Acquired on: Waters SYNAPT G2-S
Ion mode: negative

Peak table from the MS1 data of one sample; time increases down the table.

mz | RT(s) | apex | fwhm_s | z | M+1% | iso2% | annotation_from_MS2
445.189 | 264 | 2.4e3 | 20 | - | - | - |
387.201 | 264 | 1.9e3 | 23 | - | - | - |
427.196 | 269 | 7.1e3 | 16 | 1 | 27 | - |
411.201 | 269 | 2.8e3 | 25 | - | - | - |
153.092 | 269 | 2.4e3 | 16 | - | - | - |
219.064 | 269 | 2.0e3 | 28 | - | - | - |
431.190 | 269 | 1.8e3 | 48 | - | - | - |
368.079 | 272 | 9.0e3 | 20 | - | - | - |
243.123 | 272 | 8.3e3 | 16 | - | - | - |
373.149 | 272 | 3.8e3 | 16 | 1 | 20 | - |
265.106 | 272 | 2.8e3 | 32 | - | - | - |
377.180 | 272 | 2.0e3 | 28 | - | - | - |
309.043 | 272 | 1.7e3 | 25 | - | - | - |
449.201 | 272 | 1.7e3 | 40 | - | - | - |
269.150 | 277 | 6.9e5 | 13 | 1 | 12 | 1 | C13H21N2O4-
337.137 | 277 | 3.1e4 | 17 | - | - | - | C14H22N2NaO6-
251.140 | 277 | 1.5e4 | 13 | - | - | - |
145.062 | 277 | 1.3e4 | 17 | - | - | - |
340.085 | 277 | 6.4e3 | 25 | - | - | - |
385.167 | 277 | 5.2e3 | 20 | - | - | - |
207.150 | 277 | 5.0e3 | 13 | - | - | - |
231.033 | 277 | 4.3e3 | 17 | - | - | - |
399.107 | 277 | 3.2e3 | 12 | - | - | - |
481.243 | 277 | 3.0e3 | 23 | - | - | - |
389.144 | 277 | 2.4e3 | 17 | - | - | - |
327.108 | 277 | 2.2e3 | 36 | - | - | - |
345.154 | 281 | 1.1e6 | 12 | 1 | 14 | 2 | C16H25O8-
713.296 | 281 | 7.1e4 | 12 | - | - | - |
201.022 | 281 | 1.1e4 | 20 | - | - | - |
245.139 | 281 | 6.9e3 | 28 | - | - | - |
383.151 | 281 | 5.5e3 | 15 | 1 | 21 | 61 |
361.149 | 281 | 5.1e3 | 13 | - | - | - |
385.185 | 281 | 4.7e3 | 20 | - | - | - |
199.097 | 281 | 2.5e3 | 17 | - | - | - |
327.144 | 281 | 1.7e3 | 33 | - | - | - |
227.128 | 281 | 1.6e3 | 17 | - | - | - |
413.141 | 285 | 5.2e4 | 12 | 1 | 17 | - |
405.175 | 285 | 5.1e4 | 15 | 1 | 18 | 4 |
273.043 | 285 | 2.1e4 | 12 | - | - | - | C11H13O6S-
217.017 | 285 | 8.0e3 | 15 | - | - | - |
427.156 | 285 | 6.7e3 | 32 | 1 | 21 | 14 |
481.129 | 285 | 6.0e3 | 12 | - | - | - |
283.118 | 285 | 1.7e3 | 36 | - | - | - |
203.129 | 289 | 7.2e3 | 32 | - | - | - |
425.143 | 289 | 6.2e3 | 20 | - | - | - |
269.139 | 289 | 5.1e3 | 12 | - | - | - |
372.110 | 289 | 2.7e3 | 12 | - | - | - |
363.165 | 289 | 2.6e3 | 20 | - | - | - |
185.118 | 289 | 2.4e3 | 20 | - | - | - |
425.179 | 289 | 1.8e3 | 20 | - | - | - |
361.185 | 289 | 1.8e3 | 28 | - | - | - |
389.089 | 292 | 8.1e4 | 15 | - | - | - |
319.190 | 292 | 2.0e4 | 20 | - | - | - |
429.193 | 292 | 1.1e4 | 20 | - | - | - |
267.123 | 292 | 3.6e3 | 20 | - | - | - |
329.069 | 297 | 1.1e4 | 16 | - | - | - |
345.154 | 301 | 1.3e6 | 13 | 1 | 14 | 2 |
413.141 | 301 | 7.0e4 | 13 | 1 | 15 | 3 |
398.126 | 301 | 1.1e4 | 20 | 1 | 24 | - |
338.069 | 301 | 1.1e4 | 16 | - | - | - |
381.136 | 301 | 9.5e3 | 16 | - | - | - |
481.128 | 301 | 7.1e3 | 13 | 1 | 20 | - |
429.110 | 301 | 5.2e3 | 25 | - | - | - |
444.071 | 301 | 5.1e3 | 13 | - | - | - |
445.077 | 301 | 3.4e3 | 40 | - | - | - |
549.114 | 301 | 3.0e3 | 48 | 1 | 21 | - |
383.169 | 305 | 2.5e3 | 16 | - | - | - |
229.017 | 309 | 2.6e4 | 16 | 1 | 9 | - | C9H9O5S-
425.180 | 309 | 1.2e4 | 12 | - | - | - |
543.279 | 309 | 7.7e3 | 25 | - | - | - |
149.061 | 309 | 4.7e3 | 16 | - | - | - |
513.232 | 309 | 2.5e3 | 16 | - | - | - |
611.266 | 309 | 2.4e3 | 16 | - | - | - |
112.986 | 309 | 1.9e3 | 56 | - | - | - |
387.201 | 309 | 1.7e3 | 25 | - | - | - |
243.123 | 313 | 3.2e4 | 12 | 1 | 13 | - | C12H19O5-
265.105 | 313 | 1.6e4 | 15 | 1 | 13 | - | C12H18NaO5-
199.134 | 313 | 1.1e4 | 12 | - | - | - |
333.092 | 313 | 1.8e3 | 12 | - | - | - |
345.155 | 317 | 9.7e4 | 12 | 1 | 15 | 3 |
413.142 | 317 | 9.6e3 | 12 | - | - | - |
273.170 | 317 | 4.4e3 | 16 | - | - | - |
455.155 | 317 | 4.2e3 | 16 | - | - | - |
433.206 | 317 | 3.2e3 | 28 | 1 | 21 | - |
185.118 | 317 | 3.0e3 | 12 | - | - | - |
360.238 | 317 | 2.8e3 | 15 | - | - | - |
481.130 | 317 | 1.6e3 | 12 | - | - | - |
477.103 | 320 | 1.5e4 | 23 | 1 | 29 | 6 |
342.101 | 320 | 9.5e3 | 12 | - | - | - |
361.150 | 320 | 5.8e3 | 15 | 1 | 16 | - |
499.085 | 320 | 5.0e3 | 15 | 1 | 29 | - |
479.227 | 320 | 4.2e3 | 28 | - | - | - |
429.211 | 325 | 3.1e3 | 16 | - | - | - |
285.043 | 325 | 2.6e3 | 20 | - | - | - |
145.931 | 325 | 1.9e3 | 138 | - | - | - |
174.956 | 329 | 4.0e3 | 84 | - | - | - |
273.044 | 329 | 1.6e3 | 21 | - | - | - |
405.176 | 333 | 4.0e3 | 13 | - | - | - |
217.017 | 333 | 2.1e3 | 12 | - | - | - |
429.195 | 333 | 1.8e3 | 25 | 1 | 13 | - |
